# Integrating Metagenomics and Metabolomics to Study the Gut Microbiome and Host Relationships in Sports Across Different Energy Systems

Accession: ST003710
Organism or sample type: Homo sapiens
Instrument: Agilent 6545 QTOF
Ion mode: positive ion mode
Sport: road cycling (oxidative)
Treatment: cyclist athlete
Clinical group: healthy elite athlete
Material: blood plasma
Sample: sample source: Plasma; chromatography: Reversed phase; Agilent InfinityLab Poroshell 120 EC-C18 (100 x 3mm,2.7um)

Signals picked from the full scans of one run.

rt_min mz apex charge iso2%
13.92 798.650 1.1e3 - -
13.94 779.538 2.0e3 - -
13.94 790.611 1.8e3 - -
13.94 864.487 1.6e3 - -
13.94 922.466 1.6e3 1 -
13.94 463.342 1.5e3 - -
13.94 773.649 1.4e3 - -
13.94 121.040 1.3e3 - -
13.94 617.474 1.3e3 - -
13.94 861.498 1.3e3 - -
13.94 74.938 1.3e3 - -
13.94 776.565 1.2e3 - -
13.95 536.407 3.5e3 - -
13.95 865.519 1.7e3 1 -
13.95 419.317 1.6e3 - -
13.95 896.452 1.4e3 - -
13.95 764.522 1.4e3 - -
13.95 837.219 1.3e3 - -
13.95 304.320 1.3e3 - -
13.95 857.587 1.2e3 - -
13.95 924.485 1.2e3 - -
13.97 882.493 4.5e3 - -
13.97 706.473 2.7e3 1 -
13.97 479.371 2.0e3 - -
13.97 788.553 1.8e3 - -
13.97 817.591 1.6e3 - -
13.97 836.667 1.3e3 - -
13.97 491.372 1.3e3 - -
13.97 346.009 1.3e3 - -
13.97 410.346 1.3e3 - -
13.99 809.646 3.9e3 - -
13.99 717.555 2.2e3 - -
13.99 797.587 1.9e3 - -
13.99 920.454 1.9e3 - -
13.99 87.937 1.9e3 - -
13.99 828.685 1.6e3 - -
13.99 948.478 1.4e3 - -
13.99 570.458 1.2e3 - -
14.00 428.338 3.5e3 - -
14.00 732.607 3.4e3 1 -
14.00 724.520 1.7e3 - -
14.00 97.101 1.7e3 - -
14.00 501.395 1.6e3 - -
14.00 823.509 1.5e3 - -
14.00 863.509 1.2e3 - -
14.00 913.530 1.1e3 - -
14.02 450.320 5.2e3 - -
14.02 283.264 2.5e3 - -
14.02 429.338 2.0e3 - -
14.02 707.541 1.5e3 - -
14.02 509.383 1.4e3 - -
14.04 745.558 1.6e3 - -
14.05 107.086 5.7e3 - -
14.05 85.029 5.7e3 - -
14.05 99.080 5.6e3 - -
14.05 123.080 4.8e3 - -
14.05 587.215 4.3e3 - -
14.05 87.081 4.0e3 - -
14.05 251.127 3.6e3 - -
14.05 57.034 3.5e3 - -
14.05 57.070 3.4e3 - -
14.05 544.362 3.3e3 - -
14.05 111.044 3.1e3 - -
14.05 95.086 2.7e3 - -
14.05 97.065 2.5e3 - -
14.05 662.448 2.5e3 - -
14.05 102.091 2.3e3 - -
14.05 187.112 2.2e3 - -
14.05 73.029 2.0e3 - -
14.05 117.091 2.0e3 - -
14.05 370.332 1.9e3 - -
14.05 115.075 1.7e3 - -
14.05 147.092 1.6e3 - -
14.05 212.238 1.3e3 - -
14.07 77.039 5.2e3 - -
14.07 169.087 5.1e3 - -
14.07 81.070 4.3e3 - -
14.07 135.081 4.3e3 - -
14.07 194.118 4.2e3 - -
14.07 333.170 4.1e3 - -
14.07 69.070 4.0e3 - -
14.07 117.055 3.7e3 - -
14.07 83.086 2.8e3 - -
14.07 121.028 2.1e3 - -
14.07 93.070 2.1e3 - -
14.07 101.060 1.7e3 - -
14.07 150.113 1.7e3 - -
14.07 584.490 1.6e3 - -
14.09 125.000 1.7e3 - -
14.09 386.400 1.5e3 - -
14.09 103.955 1.4e3 - -
14.10 371.102 5.8e3 - -
14.10 445.121 4.1e3 - -
14.10 225.044 4.0e3 - -
14.10 746.569 3.6e3 1 33
14.10 446.121 2.2e3 - -
14.10 195.122 1.6e3 - -
14.12 100.957 5.6e3 - -
14.12 618.422 3.1e3 - -
14.12 719.574 1.4e3 - -
14.12 822.598 1.4e3 - -
14.12 600.470 1.3e3 - -
14.13 281.248 7.0e3 - -
14.13 702.537 4.2e3 - -
14.13 508.371 2.5e3 - -
14.13 886.495 1.5e3 - -
14.13 788.554 1.5e3 - -
14.15 780.591 5.0e3 1 -
14.15 403.358 2.6e3 - -
14.15 865.527 1.5e3 - -
14.15 222.113 1.4e3 - -
14.15 227.202 1.4e3 - -
14.15 731.545 1.3e3 - -
14.15 496.341 1.3e3 - -
14.15 594.487 1.3e3 - -
14.15 901.508 1.1e3 - -
14.17 344.263 3.5e3 - -
14.17 479.334 2.1e3 - -
14.17 930.510 1.7e3 - -
14.17 115.964 1.6e3 - -
14.17 774.599 1.5e3 - -
14.17 863.511 1.4e3 - -
14.17 890.513 1.1e3 - -
14.18 251.047 4.9e3 - -
14.18 465.357 3.7e3 - -
14.18 658.511 3.6e3 1 -
14.18 114.091 1.6e3 - -
14.18 309.203 1.4e3 - -
14.18 59.931 1.3e3 - -
14.18 750.554 1.2e3 - -
14.20 371.102 6.4e3 - -
14.20 225.044 5.0e3 - -
14.20 407.352 4.4e3 - -
14.20 389.342 4.3e3 - -
14.20 445.121 3.6e3 - -
14.20 207.032 2.8e3 - -
14.20 355.070 2.8e3 - -
14.20 574.395 2.2e3 - -
14.20 352.358 1.9e3 - -
14.20 283.264 1.9e3 - -
14.20 118.967 1.5e3 - -
14.20 778.577 1.5e3 - -
14.20 794.512 1.2e3 - -
14.20 485.384 1.1e3 - -
14.22 279.233 5.2e3 - -
14.22 425.364 2.3e3 - -
14.22 519.404 1.7e3 - -
14.22 663.453 1.6e3 - -
14.22 158.154 1.6e3 - -
14.22 949.484 1.4e3 - -
14.22 121.072 1.4e3 - -
14.22 277.217 1.4e3 - -
14.22 800.542 1.2e3 - -
14.22 858.495 1.2e3 - -
14.22 475.341 1.1e3 - -
14.23 614.485 4.2e3 1 -
14.23 892.518 1.1e3 - -
14.25 904.479 6.0e3 - -
14.25 405.204 2.0e3 - -
14.25 530.369 1.8e3 - -
14.25 177.128 1.8e3 - -
14.25 163.076 1.7e3 - -
14.25 740.556 1.4e3 - -
14.25 707.543 1.4e3 - -
14.25 132.102 1.3e3 - -
14.25 880.536 1.1e3 - -
14.27 489.356 5.2e3 1 -
14.27 314.269 4.1e3 - -
14.27 531.368 2.3e3 - -
14.27 755.575 1.8e3 - -
14.27 338.377 1.8e3 - -
14.27 755.599 1.5e3 - -
14.27 463.341 1.4e3 - -
14.27 856.711 1.2e3 - -
14.27 865.495 1.2e3 - -
14.28 570.458 5.0e3 1 -
14.28 263.237 2.5e3 - -
14.28 797.589 2.3e3 - -
14.28 102.955 1.9e3 - -
14.28 98.972 1.8e3 - -
14.28 720.582 1.6e3 - -
14.28 773.649 1.4e3 - -
14.28 816.638 1.2e3 - -
14.28 599.506 1.1e3 - -
14.30 509.382 7.2e3 - -
14.30 387.311 4.5e3 - -
14.30 403.358 3.3e3 - -
14.30 848.593 3.0e3 - -
14.30 313.274 2.2e3 - -
14.30 785.722 1.5e3 - -
14.30 813.547 1.5e3 - -
14.30 235.206 1.3e3 - -
14.30 922.478 1.3e3 - -
14.30 118.096 1.2e3 - -
14.32 326.306 4.9e3 - -
14.32 533.383 1.7e3 - -
14.32 922.461 1.6e3 - -
14.32 515.371 1.5e3 - -
14.33 526.432 4.5e3 1 -
14.33 800.540 1.8e3 - -
14.33 431.353 1.6e3 - -
14.33 902.482 1.5e3 - -
14.33 617.476 1.4e3 - -
14.33 910.524 1.4e3 - -
14.33 105.034 1.2e3 - -
14.35 933.511 3.1e3 - -
14.35 428.337 2.3e3 - -
14.35 790.615 2.0e3 - -
14.35 562.424 1.9e3 - -
14.35 821.588 1.8e3 - -
14.35 114.092 1.5e3 - -
14.35 62.929 1.3e3 - -
14.37 568.429 4.0e3 - -
14.37 482.405 3.9e3 - -
14.37 450.319 3.3e3 - -
14.37 823.541 2.4e3 - -
14.37 475.340 1.9e3 - -
14.37 283.175 1.9e3 - -
14.37 87.937 1.8e3 - -
14.37 383.205 1.8e3 - -
14.37 767.619 1.4e3 - -
14.37 866.528 1.3e3 - -
14.37 486.344 1.2e3 - -
14.38 277.216 1.5e3 - -
14.38 855.581 1.3e3 - -
14.40 438.379 3.4e3 - -
14.40 337.201 3.3e3 - -
14.40 147.080 2.4e3 - -
14.40 579.498 2.4e3 - -
14.40 776.559 2.0e3 1 -
14.40 822.621 1.8e3 - -
14.40 812.721 1.7e3 - -
14.40 597.509 1.5e3 - -
14.40 479.333 1.5e3 - -
14.40 824.512 1.4e3 - -
14.40 727.574 1.3e3 - -
14.42 820.584 3.8e3 - -
14.42 781.619 3.2e3 - -
14.42 733.611 2.6e3 - -
14.42 569.432 2.6e3 - -
14.42 755.587 2.3e3 - -
14.42 298.366 2.0e3 - -
14.42 748.584 1.8e3 - -
14.42 816.625 1.3e3 - -
14.42 859.600 1.2e3 - -
14.43 754.575 4.2e3 - -
14.43 905.483 4.1e3 - -
14.43 449.364 3.7e3 - -
14.43 467.374 3.5e3 - -
14.43 195.122 3.2e3 - -
14.43 807.633 2.4e3 - -
14.43 587.514 2.0e3 - -
14.43 734.648 1.7e3 - -
14.43 755.605 1.7e3 - -
14.43 572.453 1.5e3 - -
14.43 745.652 1.2e3 - -
14.43 221.139 1.1e3 - -
14.45 296.128 5.2e3 - -
14.45 121.029 4.4e3 - -
14.45 116.972 4.0e3 - -
14.45 121.040 3.3e3 - -
14.45 747.606 2.1e3 - -
14.45 719.577 2.0e3 - -
14.45 123.117 1.8e3 - -
14.45 588.515 1.7e3 - -
14.45 922.465 1.6e3 - -
14.45 513.356 1.3e3 - -
14.47 547.521 5.1e3 - -
14.47 355.070 4.7e3 - -
14.47 912.524 2.5e3 - -
14.47 728.585 2.0e3 - -
14.47 363.310 1.4e3 - -
14.48 924.486 2.1e3 - -
14.48 878.466 1.7e3 - -
14.48 57.070 1.6e3 - -
14.48 822.598 1.6e3 - -
14.48 93.956 1.6e3 - -
14.48 884.529 1.4e3 - -
14.48 813.552 1.3e3 - -
14.48 339.271 1.2e3 - -
14.50 716.518 4.8e3 1 -
14.50 773.619 2.1e3 - -
14.50 135.117 2.1e3 - -
14.50 747.589 2.0e3 - -
14.50 740.559 1.9e3 - -
14.50 823.546 1.7e3 - -
14.50 776.571 1.6e3 - -
14.50 611.366 1.4e3 - -
14.51 788.557 2.3e3 - -
14.51 886.525 1.6e3 - -
14.51 839.639 1.6e3 - -
14.51 230.248 1.4e3 - -
14.51 854.472 1.1e3 - -
14.53 533.381 4.2e3 - -
14.53 390.314 2.5e3 - -
14.53 548.524 2.0e3 - -
14.53 861.503 2.0e3 - -
14.53 807.631 1.8e3 - -
14.53 565.412 1.8e3 - -
14.53 921.458 1.7e3 - -
14.53 69.070 1.6e3 - -
14.53 880.520 1.6e3 - -
14.53 770.509 1.6e3 - -
14.53 556.443 1.3e3 - -
14.55 256.300 1.9e3 - -
14.55 496.341 1.6e3 - -
14.55 704.619 1.5e3 - -
14.55 913.527 1.4e3 1 -
14.55 533.457 1.3e3 - -
14.55 899.499 1.2e3 - -
14.55 830.672 1.2e3 - -
14.55 848.648 1.1e3 - -
14.56 672.490 5.8e3 1 -
14.56 85.942 4.4e3 - -
14.56 797.452 4.2e3 - -
14.56 552.404 4.0e3 - -
14.56 478.330 3.2e3 - -
14.56 801.547 1.6e3 - -
14.56 700.530 1.6e3 - -
14.56 600.468 1.6e3 - -
14.56 899.470 1.5e3 - -
14.56 453.358 1.5e3 - -
14.56 502.332 1.4e3 - -
14.56 551.468 1.3e3 - -
14.56 946.469 1.1e3 - -
14.58 732.608 5.5e3 - -
14.58 751.556 2.2e3 - -
14.58 714.502 1.9e3 - -
14.58 906.517 1.6e3 - -
14.58 748.533 1.5e3 - -
14.58 892.535 1.2e3 - -
14.60 57.935 3.0e3 - -
14.60 311.314 2.3e3 - -
14.60 383.205 2.0e3 - -
14.60 865.523 1.8e3 - -
14.60 594.487 1.5e3 - -
14.60 798.657 1.3e3 - -
14.60 804.674 1.2e3 - -
14.60 746.510 1.2e3 - -
14.60 893.558 1.2e3 - -
14.61 336.326 6.1e3 - -
14.61 543.399 2.4e3 2 -
14.61 684.563 2.3e3 - -
14.61 412.296 1.8e3 - -
14.61 236.238 1.6e3 - -
14.61 868.529 1.2e3 - -
14.61 789.561 1.2e3 - -
14.63 798.455 2.4e3 - -
14.63 886.510 1.9e3 - -
14.63 788.348 1.8e3 - -
14.63 319.300 1.4e3 - -
14.63 71.086 1.4e3 - -
14.63 777.468 1.3e3 - -
14.63 823.606 1.1e3 - -
14.65 493.389 2.8e3 - -
14.65 519.405 2.6e3 - -
14.65 515.371 2.2e3 - -
14.65 773.647 2.0e3 - -
14.65 521.383 1.8e3 - -
14.65 885.502 1.8e3 - -
14.65 475.378 1.5e3 - -
14.65 96.938 1.4e3 - -
14.66 135.044 6.4e3 - -
14.66 920.455 2.3e3 - -
14.66 559.397 2.3e3 - -
14.66 789.649 1.4e3 - -
14.66 575.466 1.4e3 - -
14.66 230.248 1.1e3 - -
14.68 531.365 1.9e3 - -
14.68 304.319 1.6e3 - -
14.68 503.378 1.2e3 - -
14.68 887.512 1.1e3 - -
14.70 755.574 2.6e3 - -
14.70 889.528 2.0e3 1 -
14.70 102.091 1.9e3 - -
14.70 789.351 1.6e3 - -
14.70 753.592 1.5e3 - -
14.70 728.582 1.5e3 - -
14.70 795.691 1.3e3 - -
14.70 485.354 1.3e3 - -
14.71 772.615 5.9e3 - -
14.71 713.500 2.8e3 - -
14.71 80.940 2.6e3 - -
14.71 861.513 1.8e3 - -
14.71 105.033 1.8e3 - -
14.71 800.575 1.7e3 - -
14.71 806.675 1.6e3 - -
14.71 777.523 1.5e3 - -
14.71 512.415 1.5e3 - -
14.71 848.650 1.5e3 - -
14.71 803.538 1.3e3 - -
14.73 746.569 4.4e3 - -
14.73 429.374 3.7e3 - -
14.73 835.660 3.3e3 - -
14.73 789.556 2.1e3 - -
14.73 743.609 1.9e3 - -
14.73 815.576 1.6e3 - -
14.73 751.573 1.5e3 - -
14.73 477.357 1.4e3 - -
14.73 611.365 1.3e3 - -
